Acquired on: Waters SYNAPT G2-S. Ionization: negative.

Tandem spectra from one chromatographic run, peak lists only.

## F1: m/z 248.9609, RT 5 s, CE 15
+++ (> 40 %): m/z 136.9204 / 147.8960 / 161.8965 / 177.0025 / 182.8761 / 187.8829
++ (10–40 %): m/z 167.8671 / 187.8783 / 198.9006 / 203.1048

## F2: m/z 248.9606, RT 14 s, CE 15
+++ (> 40 %): m/z 147.8932 / 184.8769
++ (10–40 %): m/z 116.9290 / 117.9356 / 166.8677 / 186.8754 / 187.8839 / 203.8758

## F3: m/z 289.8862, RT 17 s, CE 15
+++ (> 40 %): m/z 207.8593 / 208.8663 / 209.8646 / 227.8832 / 228.2056
++ (10–40 %): m/z 111.9586 / 139.8558 / 155.9493 / 156.8949 / 165.9016 / 209.8562 / 227.8612 / 228.8685 / 243.8807

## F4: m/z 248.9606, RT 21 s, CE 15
+++ (> 40 %): m/z 64.3800 / 166.8637 / 168.7670 / 183.7002 / 184.0530 / 235.0228

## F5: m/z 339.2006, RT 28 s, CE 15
+++ (> 40 %): m/z 183.0119 / 339.1993
++ (10–40 %): m/z 274.9015
+ (≤ 10 %): m/z 138.9079 / 155.9500 / 178.9036 / 185.0092 / 208.8531 / 226.8761 / 233.8598 / 239.2868 / 243.8806 / 285.8406 / 323.8469

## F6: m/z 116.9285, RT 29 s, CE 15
+++ (> 40 %): m/z 99.9256 / 101.1201 / 116.9289
++ (10–40 %): m/z 73.2253

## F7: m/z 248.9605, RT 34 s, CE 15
+++ (> 40 %): m/z 126.9569 / 162.9370 / 202.9546
++ (10–40 %): m/z 71.9980 / 75.9576 / 112.9727 / 113.9776 / 116.9857 / 142.9511 / 142.9553 / 170.9487 / 208.9342 / 214.9419

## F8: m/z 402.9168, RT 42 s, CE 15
+++ (> 40 %): m/z 94.9252 / 124.0072
++ (10–40 %): m/z 79.9562 / 92.9280 / 102.9592 / 160.9314 / 164.9389 / 178.8978 / 186.9568 / 251.9204 / 253.9470 / 254.9980 / 256.8787 / 320.1158

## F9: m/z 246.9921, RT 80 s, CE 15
+++ (> 40 %): m/z 125.0255 / 167.8820 / 167.8867
++ (10–40 %): m/z 79.9578 / 103.9203 / 120.0549 / 122.0587 / 123.0454 / 124.0073 / 150.0668 / 151.0040 / 152.9182 / 169.0134 / 169.0874

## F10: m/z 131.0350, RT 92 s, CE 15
+++ (> 40 %): m/z 72.0192

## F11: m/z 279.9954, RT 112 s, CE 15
+++ (> 40 %): m/z 120.0454 / 200.0025
++ (10–40 %): m/z 79.9564 / 124.0065 / 136.0408 / 158.0606
+ (≤ 10 %): m/z 108.0451 / 121.0497 / 134.0356 / 160.0402 / 201.0063 / 203.0336 / 222.0462 / 238.0181

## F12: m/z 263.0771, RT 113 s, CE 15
+++ (> 40 %): m/z 137.0610 / 138.0643
++ (10–40 %): m/z 95.0503 / 96.0536 / 139.0659
+ (≤ 10 %): m/z 119.0505 / 122.0375 / 123.0445 / 124.0161 / 135.0451 / 136.0485 / 168.0056 / 181.0509 / 182.0534

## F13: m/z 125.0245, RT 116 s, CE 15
+++ (> 40 %): m/z 125.0237
+ (≤ 10 %): m/z 84.5423

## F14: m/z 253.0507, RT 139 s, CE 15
+++ (> 40 %): m/z 94.0304 / 124.0405 / 183.0123 / 253.0497
++ (10–40 %): m/z 119.0495 / 167.0704 / 180.0588 / 197.0271 / 208.0557 / 211.0632 / 223.0423 / 224.0486
+ (≤ 10 %): m/z 105.0684 / 195.0452

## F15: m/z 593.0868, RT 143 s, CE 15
+++ (> 40 %): m/z 85.0288 / 149.0250 / 164.0480 / 197.0450 / 223.0611 / 265.0711 / 327.0734 / 371.1352
++ (10–40 %): m/z 121.0294 / 129.0195 / 147.0298 / 191.0197 / 289.0536 / 397.0782

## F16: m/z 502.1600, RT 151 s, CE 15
+++ (> 40 %): m/z 96.9602
++ (10–40 %): m/z 360.1477
+ (≤ 10 %): m/z 116.9291 / 124.0070 / 140.0511 / 158.0392 / 171.1090 / 202.9997 / 232.8733 / 256.0642 / 286.0778 / 327.0873 / 422.1246 / 478.1100

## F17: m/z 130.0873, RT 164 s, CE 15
+++ (> 40 %): m/z 56.6607 / 78.7503

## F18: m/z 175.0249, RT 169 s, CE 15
+++ (> 40 %): m/z 93.0340 / 116.0490 / 130.1002 / 134.0623 / 159.8917 / 173.0254
++ (10–40 %): m/z 133.0310 / 145.0317 / 159.0444 / 160.0393

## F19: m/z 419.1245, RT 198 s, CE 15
+++ (> 40 %): m/z 86.0324 / 96.9587 / 113.0256 / 121.0304 / 317.1498 / 361.1393
++ (10–40 %): m/z 119.0475 / 122.0326 / 201.1126 / 232.0647 / 242.0912 / 261.0712 / 296.0943 / 342.1399

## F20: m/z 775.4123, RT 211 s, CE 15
+++ (> 40 %): m/z 260.8755 / 268.0637 / 298.0213 / 387.2081 / 525.6632 / 678.1976
++ (10–40 %): m/z 85.8932 / 258.1354 / 293.9666 / 345.9951 / 360.1450 / 383.0361 / 415.1227 / 726.0947

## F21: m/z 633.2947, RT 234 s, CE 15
+++ (> 40 %): m/z 96.9610 / 191.8928 / 196.0265 / 257.0839 / 296.1446 / 305.1244 / 318.9639 / 357.1626 / 357.7329 / 360.7939 / 413.0405 / 536.8488 / 551.0063 / 614.2333

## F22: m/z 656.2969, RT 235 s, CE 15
+++ (> 40 %): m/z 633.2944 / 633.7969
++ (10–40 %): m/z 255.9349 / 267.0947 / 353.1309 / 358.1145 / 396.1514 / 398.7946 / 448.4759 / 493.2108 / 536.0580 / 536.7590 / 624.2989 / 634.2958

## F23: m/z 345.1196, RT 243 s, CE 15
+++ (> 40 %): m/z 124.0076
++ (10–40 %): m/z 79.9577 / 269.0447
+ (≤ 10 %): m/z 96.9602 / 108.0458 / 113.0258 / 125.0241 / 180.0606 / 237.1251 / 247.8417 / 279.1339 / 345.1162

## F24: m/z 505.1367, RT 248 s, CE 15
+++ (> 40 %): m/z 79.9583 / 96.9609 / 177.0912 / 243.0986 / 301.0302 / 301.0709 / 328.1238 / 329.0288 / 331.0876 / 384.2053 / 385.1862 / 401.1624 / 436.1496 / 505.1382

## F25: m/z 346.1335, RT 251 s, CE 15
+++ (> 40 %): m/z 269.0466 / 346.1342
++ (10–40 %): m/z 124.0078
+ (≤ 10 %): m/z 79.9578 / 110.0616 / 117.0350 / 148.0229 / 155.0711 / 165.0192 / 179.8805 / 193.0523 / 237.1249 / 270.0465 / 314.6886

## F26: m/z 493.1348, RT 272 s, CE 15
+++ (> 40 %): m/z 96.9606 / 321.0447 / 493.1380
++ (10–40 %): m/z 121.0301 / 177.0412 / 198.0660 / 241.0713 / 289.1108 / 308.1130 / 337.0393 / 338.9978 / 359.0215 / 376.1717 / 466.1739

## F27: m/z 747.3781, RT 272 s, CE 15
+++ (> 40 %): m/z 321.0419
++ (10–40 %): m/z 149.9846 / 195.9481 / 240.0883 / 241.0900 / 250.1505 / 263.1145 / 322.0444 / 337.0376 / 373.1857 / 398.1607 / 402.8022 / 514.0738 / 701.0850

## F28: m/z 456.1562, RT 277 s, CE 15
+++ (> 40 %): m/z 321.0420 / 456.1574
++ (10–40 %): m/z 121.0292 / 284.8850 / 323.0982 / 337.0408 / 343.0253
+ (≤ 10 %): m/z 78.9585 / 96.9697 / 257.0836 / 322.0491 / 323.1128 / 344.0270 / 357.0858

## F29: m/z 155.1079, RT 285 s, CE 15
+++ (> 40 %): m/z 77.9519 / 101.9280
++ (10–40 %): m/z 62.0688 / 132.0218

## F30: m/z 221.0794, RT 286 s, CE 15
+++ (> 40 %): m/z 221.0797
++ (10–40 %): m/z 121.0303 / 134.1027 / 155.1040 / 175.0762 / 176.0731 / 180.1085 / 196.0525

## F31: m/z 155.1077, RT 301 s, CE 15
+++ (> 40 %): m/z 110.9094 / 135.3155 / 138.9302

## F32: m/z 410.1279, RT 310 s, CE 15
+++ (> 40 %): m/z 85.0291 / 171.0692 / 188.1086 / 234.0938
++ (10–40 %): m/z 94.0679 / 161.0457 / 175.0208 / 247.8495 / 260.1268 / 265.1396 / 268.0431 / 274.8200 / 288.8276 / 410.1302

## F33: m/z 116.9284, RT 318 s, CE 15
+++ (> 40 %): m/z 99.9256
++ (10–40 %): m/z 91.0206 / 116.9289

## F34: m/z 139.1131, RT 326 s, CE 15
+++ (> 40 %): m/z 138.1025

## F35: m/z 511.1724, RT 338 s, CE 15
+++ (> 40 %): m/z 337.0396
++ (10–40 %): m/z 96.9614 / 148.0501 / 223.0913 / 257.0822 / 338.0413
+ (≤ 10 %): m/z 121.0314 / 135.0448 / 167.1440 / 203.1446 / 269.0395 / 339.1795 / 467.2276 / 472.4797

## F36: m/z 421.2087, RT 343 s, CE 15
+++ (> 40 %): m/z 95.0132 / 121.0301 / 125.0264 / 230.0748 / 261.0624 / 269.8983 / 318.1295 / 324.3767 / 343.0291 / 355.1326 / 356.1168
++ (10–40 %): m/z 160.9821 / 264.8556 / 307.1420

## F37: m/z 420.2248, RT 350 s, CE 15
+++ (> 40 %): m/z 211.1337 / 420.2250
++ (10–40 %): m/z 113.0250 / 167.9513 / 182.1277 / 203.1469 / 217.0786 / 229.0903 / 247.0974 / 262.0589 / 273.0981 / 304.0444 / 343.0246 / 356.1501

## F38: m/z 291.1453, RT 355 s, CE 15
+++ (> 40 %): m/z 119.9866 / 124.0068 / 125.0951 / 135.0464 / 150.0307 / 151.0098 / 152.0131 / 165.9027 / 203.1374 / 205.1621 / 220.1327 / 227.8498 / 235.0920 / 251.1414

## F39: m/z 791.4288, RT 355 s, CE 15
+++ (> 40 %): m/z 114.9566 / 469.1653 / 646.8741 / 673.3832 / 711.2481 / 726.8204 / 735.3606 / 782.4094 / 782.4238 / 782.9178
++ (10–40 %): m/z 549.2656 / 573.8196 / 715.1528 / 791.4227

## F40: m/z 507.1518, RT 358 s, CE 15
+++ (> 40 %): m/z 330.1748
++ (10–40 %): m/z 96.9591 / 272.0977 / 328.1612 / 331.1812 / 387.2020 / 507.1512
+ (≤ 10 %): m/z 173.9969 / 283.0621 / 302.0707 / 316.0994 / 322.0259 / 344.9911 / 382.1317

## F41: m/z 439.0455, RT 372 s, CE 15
+++ (> 40 %): m/z 102.0547 / 151.8903 / 182.1010 / 215.1115 / 224.1082 / 262.1127 / 268.1317 / 279.1583 / 279.1833 / 280.1079 / 293.1732 / 349.2121 / 365.0269 / 424.2228

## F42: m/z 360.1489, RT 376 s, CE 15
+++ (> 40 %): m/z 360.1493
+ (≤ 10 %): m/z 79.9577 / 106.9810 / 124.0078 / 136.0773 / 179.1430 / 191.1446 / 195.0457 / 224.0479 / 267.0311 / 268.0380 / 282.1148 / 283.0612 / 286.0774

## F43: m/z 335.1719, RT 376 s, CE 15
+++ (> 40 %): m/z 109.0315 / 114.9353 / 116.9314 / 122.1026 / 135.0450 / 148.1125 / 165.1067 / 183.0106 / 225.0582 / 245.8697 / 271.1934 / 276.0688 / 296.1904 / 302.0748

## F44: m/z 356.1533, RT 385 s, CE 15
+++ (> 40 %): m/z 204.0331 / 356.1542
++ (10–40 %): m/z 106.9805 / 124.0084 / 342.1359
+ (≤ 10 %): m/z 79.9568 / 93.9770 / 115.0238 / 159.0945 / 164.0815 / 169.1227 / 274.0810 / 288.0581 / 292.0255

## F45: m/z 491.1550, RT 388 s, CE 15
+++ (> 40 %): m/z 85.0294 / 103.0056 / 113.0259 / 123.0437 / 161.0255 / 175.0273 / 188.0723 / 268.0282 / 273.1478 / 299.1122 / 315.0818 / 317.1385 / 329.2292 / 447.1582

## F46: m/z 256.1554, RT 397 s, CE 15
+++ (> 40 %): m/z 107.0485 / 135.0460 / 239.1681
++ (10–40 %): m/z 130.0665 / 136.0793 / 166.9992 / 187.0068 / 194.1623 / 194.1928 / 203.0202 / 213.1316 / 214.0420 / 215.1052 / 237.1137

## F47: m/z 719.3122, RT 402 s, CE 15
+++ (> 40 %): m/z 71.0136 / 333.1941 / 343.0465 / 525.1357 / 651.4150
++ (10–40 %): m/z 116.9303 / 254.8667 / 341.2091 / 352.1287 / 415.1804 / 477.0138 / 479.0215 / 493.9869 / 514.1708

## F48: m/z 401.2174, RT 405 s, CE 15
+++ (> 40 %): m/z 401.2168
++ (10–40 %): m/z 125.0971 / 181.1607 / 189.9733 / 222.0426 / 241.1803 / 243.1592
+ (≤ 10 %): m/z 79.9564 / 113.0275 / 124.0073 / 126.0133 / 179.1422 / 221.1531 / 237.1509

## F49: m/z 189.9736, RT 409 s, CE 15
+++ (> 40 %): m/z 57.9468 / 109.0295 / 157.8976 / 161.0603
++ (10–40 %): m/z 57.9185 / 151.8703 / 189.9743

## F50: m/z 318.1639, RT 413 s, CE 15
+++ (> 40 %): m/z 79.9578 / 116.0513 / 119.0522 / 124.0045 / 165.1296 / 174.0665 / 217.1234 / 226.0927 / 234.9799 / 239.0753 / 241.0893 / 249.1131 / 276.0362 / 298.1076

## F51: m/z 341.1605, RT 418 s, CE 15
+++ (> 40 %): m/z 124.0070
++ (10–40 %): m/z 79.9571 / 81.9526 / 135.0417 / 138.9089 / 169.1241 / 196.0405 / 221.1163 / 224.0489 / 226.0887 / 227.0364 / 229.1422 / 248.0600 / 280.1944

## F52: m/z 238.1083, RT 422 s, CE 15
+++ (> 40 %): m/z 96.9597 / 99.9258 / 111.0452 / 132.0575 / 137.0965 / 143.0511 / 150.9155 / 152.0132 / 155.0363 / 175.1155 / 179.1454 / 194.1581 / 195.1399 / 221.8588

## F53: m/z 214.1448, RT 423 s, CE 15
+++ (> 40 %): m/z 99.9259 / 107.0127 / 121.0347 / 132.8248 / 135.0462 / 137.0275 / 151.8882 / 195.1391 / 211.0349

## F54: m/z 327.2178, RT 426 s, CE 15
+++ (> 40 %): m/z 106.9817 / 124.0076 / 327.2177
++ (10–40 %): m/z 79.9567 / 116.9290 / 153.1292 / 177.1299 / 197.1208 / 209.1578 / 223.1706 / 251.1675 / 261.1118 / 263.0944 / 286.0758

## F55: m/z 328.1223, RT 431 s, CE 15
+++ (> 40 %): m/z 181.1234 / 199.1346
++ (10–40 %): m/z 193.1221 / 211.1295 / 211.1347 / 293.2125 / 311.2247 / 328.1216
+ (≤ 10 %): m/z 79.9552 / 119.0853 / 124.0091 / 129.0915 / 153.0939 / 212.1391

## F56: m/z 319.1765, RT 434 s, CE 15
+++ (> 40 %): m/z 121.0280 / 130.0885 / 135.0446 / 167.1471
++ (10–40 %): m/z 125.0053 / 128.1105 / 180.0446 / 182.0333 / 204.1442 / 214.9020 / 251.1451 / 253.1431 / 275.1649 / 305.1407

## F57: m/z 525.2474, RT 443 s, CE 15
+++ (> 40 %): m/z 251.1287
++ (10–40 %): m/z 141.0551 / 525.2466
+ (≤ 10 %): m/z 113.0612 / 142.0587 / 193.0539 / 207.1391 / 233.1178 / 252.1297 / 252.1353 / 269.0464 / 273.0733 / 273.0794 / 293.1433

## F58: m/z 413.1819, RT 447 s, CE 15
+++ (> 40 %): m/z 96.9601 / 124.0085 / 279.2300 / 349.2120 / 370.2557
++ (10–40 %): m/z 116.0906 / 149.0994 / 168.1411 / 194.1349 / 265.0081 / 269.0451 / 279.1864 / 322.1220 / 368.1819

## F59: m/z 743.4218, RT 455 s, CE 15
+++ (> 40 %): m/z 269.2128 / 298.8811 / 330.1360 / 331.1461 / 346.1718 / 347.1725 / 358.1194 / 405.1450 / 441.7993 / 480.1740 / 512.0431 / 699.3433 / 699.3754 / 711.8384

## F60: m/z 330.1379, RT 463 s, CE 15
+++ (> 40 %): m/z 330.1371
++ (10–40 %): m/z 253.0490 / 265.1485
+ (≤ 10 %): m/z 79.9571 / 124.0065 / 125.0997 / 149.9888 / 179.0718 / 205.0566 / 205.0833 / 223.0401 / 224.0489 / 243.3010 / 265.1389

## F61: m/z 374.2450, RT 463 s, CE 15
+++ (> 40 %): m/z 124.0076 / 125.0608 / 163.0776 / 166.0675 / 179.0680 / 183.0430 / 192.0811 / 195.0659 / 196.0734 / 233.1169 / 279.1226 / 307.1890 / 308.1596
++ (10–40 %): m/z 197.1181

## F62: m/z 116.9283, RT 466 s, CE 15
+++ (> 40 %): m/z 99.9258 / 116.9278
++ (10–40 %): m/z 100.1334
+ (≤ 10 %): m/z 100.9229 / 100.9274

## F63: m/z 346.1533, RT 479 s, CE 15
+++ (> 40 %): m/z 346.1503
++ (10–40 %): m/z 106.9813
+ (≤ 10 %): m/z 79.9576 / 108.9760 / 124.0068 / 126.0050 / 160.0458 / 178.0653 / 178.1321 / 192.0753 / 193.1601 / 248.1015 / 269.0470 / 333.4122

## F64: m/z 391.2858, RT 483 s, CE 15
+++ (> 40 %): m/z 300.0881 / 344.1534
++ (10–40 %): m/z 124.0069 / 154.0314 / 155.1049 / 192.0786 / 192.8395 / 199.0042 / 207.0666 / 208.1095 / 296.0733 / 324.1228 / 342.7676 / 343.1481

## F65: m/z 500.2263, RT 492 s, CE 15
+++ (> 40 %): m/z 171.0727 / 266.1523 / 269.0433 / 277.2198 / 284.0344 / 303.3521 / 343.1480 / 355.1439
++ (10–40 %): m/z 85.0308 / 116.9290 / 336.1979 / 431.0557 / 437.3413 / 456.2248

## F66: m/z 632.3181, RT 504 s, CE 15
+++ (> 40 %): m/z 112.9851 / 146.9376 / 260.8782 / 281.2431 / 456.3522
++ (10–40 %): m/z 96.9723 / 178.0523 / 200.9858 / 246.0056 / 329.0195 / 333.0039 / 355.0006 / 561.1255 / 593.6292

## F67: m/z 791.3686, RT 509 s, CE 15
+++ (> 40 %): m/z 631.3840 / 632.3906 / 673.3968
++ (10–40 %): m/z 455.3539 / 484.8781 / 613.3726 / 627.3900 / 628.3912 / 674.3775 / 674.3939 / 791.3796
+ (≤ 10 %): m/z 204.0296 / 370.9644 / 747.4050

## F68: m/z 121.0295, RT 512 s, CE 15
+++ (> 40 %): m/z 92.0262 / 121.0303

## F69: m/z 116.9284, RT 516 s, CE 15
+++ (> 40 %): m/z 99.9254
++ (10–40 %): m/z 100.1296 / 100.9243 / 116.9284

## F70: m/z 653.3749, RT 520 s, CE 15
+++ (> 40 %): m/z 125.0898 / 152.9955 / 267.8566 / 284.2666 / 297.0818 / 371.2082 / 376.0766 / 430.8072 / 437.1632 / 456.1655 / 480.2444 / 506.5779 / 639.0103 / 643.4285

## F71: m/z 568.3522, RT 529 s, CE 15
+++ (> 40 %): m/z 282.2516 / 283.2616 / 466.3296
++ (10–40 %): m/z 106.9821 / 112.9889 / 135.0438 / 168.0787 / 241.2185 / 280.1997 / 321.0604 / 449.0511 / 455.1806 / 507.3350 / 526.3579

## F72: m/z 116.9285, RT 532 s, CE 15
+++ (> 40 %): m/z 99.9256
++ (10–40 %): m/z 100.1380 / 100.9250 / 116.9287
+ (≤ 10 %): m/z 101.9204 / 101.9251 / 102.0912

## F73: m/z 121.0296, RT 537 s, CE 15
+++ (> 40 %): m/z 92.0287 / 94.0370 / 121.0275

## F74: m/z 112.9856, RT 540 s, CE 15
+++ (> 40 %): m/z 99.9258
+ (≤ 10 %): m/z 67.5274 / 97.9320

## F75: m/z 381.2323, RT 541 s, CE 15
+++ (> 40 %): m/z 381.2320
++ (10–40 %): m/z 96.9607
+ (≤ 10 %): m/z 84.9338 / 150.9892 / 176.0729 / 201.9927 / 206.0928 / 232.9816 / 257.2162 / 294.8917 / 301.7921 / 303.0862 / 313.1654 / 339.2917

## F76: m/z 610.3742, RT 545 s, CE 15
+++ (> 40 %): m/z 112.9856 / 339.9070 / 418.3668 / 494.7800
++ (10–40 %): m/z 100.9340 / 241.0147 / 302.8069 / 362.2065 / 378.9445 / 379.2168 / 482.8080 / 525.4064 / 527.2340 / 531.1870

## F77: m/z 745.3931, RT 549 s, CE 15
+++ (> 40 %): m/z 292.1316 / 361.2026
++ (10–40 %): m/z 265.1449 / 362.2043 / 745.3920
+ (≤ 10 %): m/z 195.0654 / 247.1339 / 266.1474 / 293.1374 / 343.1898 / 363.2086 / 529.4426 / 676.3283 / 677.3286

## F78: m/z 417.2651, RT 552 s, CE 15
+++ (> 40 %): m/z 305.1381 / 346.2134 / 417.2690
++ (10–40 %): m/z 180.0681 / 195.1008 / 229.0758 / 232.0748 / 275.1233 / 280.1334 / 283.2633 / 287.1289 / 293.1398 / 348.1915 / 398.6590

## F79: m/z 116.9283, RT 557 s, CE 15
+++ (> 40 %): m/z 99.9254
++ (10–40 %): m/z 100.9248 / 116.9284
+ (≤ 10 %): m/z 93.0365

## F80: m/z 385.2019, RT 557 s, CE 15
+++ (> 40 %): m/z 116.9266 / 182.8687 / 232.0729 / 316.1656 / 341.1058 / 342.2573 / 385.2030
++ (10–40 %): m/z 162.0272 / 193.0341 / 230.9402 / 234.1540 / 251.0031 / 275.0344 / 347.0352

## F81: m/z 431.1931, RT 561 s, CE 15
+++ (> 40 %): m/z 159.8933 / 160.9011 / 319.1555 / 431.1903
++ (10–40 %): m/z 144.8974 / 152.9958 / 187.9239 / 209.1556 / 221.0811 / 303.1580 / 307.1534 / 346.2130 / 347.1890 / 413.1753

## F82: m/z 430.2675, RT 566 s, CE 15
+++ (> 40 %): m/z 159.8931 / 430.2682
++ (10–40 %): m/z 143.8976 / 144.9058 / 146.9028 / 160.8968 / 160.9015 / 162.9151 / 177.9026 / 178.9053 / 187.9240 / 231.2137 / 273.0180 / 277.2151

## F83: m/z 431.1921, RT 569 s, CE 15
+++ (> 40 %): m/z 143.8991 / 144.9043 / 159.8920 / 279.2363 / 431.1900
++ (10–40 %): m/z 83.0135 / 96.9600 / 131.0688 / 160.9012 / 161.8991 / 161.9087 / 187.9222 / 236.2823 / 395.1725

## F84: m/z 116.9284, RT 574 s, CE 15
+++ (> 40 %): m/z 99.9258 / 116.9285
++ (10–40 %): m/z 100.9253
+ (≤ 10 %): m/z 100.9336 / 101.1380 / 101.9226

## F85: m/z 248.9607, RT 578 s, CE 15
+++ (> 40 %): m/z 96.9597 / 115.9462 / 121.0302 / 150.0706 / 181.0124 / 193.0946 / 201.0564 / 233.1228
++ (10–40 %): m/z 116.9305 / 202.8467 / 202.9553

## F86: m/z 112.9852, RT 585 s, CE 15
+++ (> 40 %): m/z 99.9248
++ (10–40 %): m/z 81.9366 / 97.9276 / 97.9340

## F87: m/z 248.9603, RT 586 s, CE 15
+++ (> 40 %): m/z 113.0609 / 122.0358 / 178.0611 / 207.1389 / 208.0524
++ (10–40 %): m/z 117.0329 / 120.0327 / 127.0777

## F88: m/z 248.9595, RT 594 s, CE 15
+++ (> 40 %): m/z 114.9371 / 135.0094 / 141.0580 / 173.0962 / 183.0805 / 193.9553 / 230.9183 / 234.1105

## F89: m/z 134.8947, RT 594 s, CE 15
+++ (> 40 %): m/z 99.9272
++ (10–40 %): m/z 56.9073

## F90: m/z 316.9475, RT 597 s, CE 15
+++ (> 40 %): m/z 88.9731 / 112.9855 / 154.8855 / 251.1346
++ (10–40 %): m/z 68.9949 / 116.9304 / 119.8724 / 173.9756 / 205.0489 / 219.1028 / 228.1139 / 243.9715 / 252.9456 / 301.1408

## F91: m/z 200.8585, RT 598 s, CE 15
+++ (> 40 %): m/z 121.0282 / 121.0325
++ (10–40 %): m/z 92.0256 / 93.0361 / 99.9268 / 103.0760 / 120.0201 / 125.0223
